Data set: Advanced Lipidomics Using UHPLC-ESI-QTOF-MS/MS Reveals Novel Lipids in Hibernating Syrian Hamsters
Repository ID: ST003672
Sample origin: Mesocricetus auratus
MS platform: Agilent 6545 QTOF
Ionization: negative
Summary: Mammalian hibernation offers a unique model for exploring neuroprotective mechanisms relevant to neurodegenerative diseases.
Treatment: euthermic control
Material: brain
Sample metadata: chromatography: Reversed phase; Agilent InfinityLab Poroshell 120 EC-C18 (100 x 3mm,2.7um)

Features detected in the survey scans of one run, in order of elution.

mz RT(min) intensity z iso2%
483.319 11.89 9.8e2 - -
809.585 11.89 9.5e2 - -
850.675 11.90 8.7e3 1 -
856.686 11.90 8.2e3 1 -
211.061 11.90 6.2e3 1 -
285.221 11.90 5.5e3 - -
437.289 11.90 3.1e3 - -
927.801 11.90 3.0e3 1 -
1000.583 11.90 2.8e3 - -
796.665 11.90 2.6e3 1 -
843.595 11.90 2.3e3 - -
675.542 11.90 2.2e3 1 -
915.650 11.90 2.0e3 - -
839.554 11.90 1.6e3 - -
712.558 11.90 1.3e3 - -
305.022 11.90 1.3e3 - -
852.566 11.90 1.2e3 - -
292.201 11.90 1.1e3 - -
697.544 11.90 1.0e3 - -
876.838 11.91 8.5e3 1 -
848.806 11.91 6.8e3 1 -
417.321 11.91 5.2e3 - -
303.231 11.91 5.1e3 1 -
638.572 11.91 5.0e3 1 -
676.598 11.91 4.8e3 1 -
523.330 11.91 4.5e3 1 19
899.771 11.91 3.5e3 1 -
752.550 11.91 3.5e3 - -
724.518 11.91 3.3e3 1 -
863.597 11.91 3.2e3 - -
689.537 11.91 3.1e3 1 -
877.699 11.91 2.7e3 1 -
740.639 11.91 1.8e3 - -
918.757 11.91 1.7e3 - -
972.732 11.91 1.6e3 1 -
864.587 11.91 1.5e3 - -
157.122 11.91 1.1e3 - -
611.365 11.91 1.1e3 - -
636.593 11.92 7.0e3 1 -
618.582 11.92 6.7e3 1 -
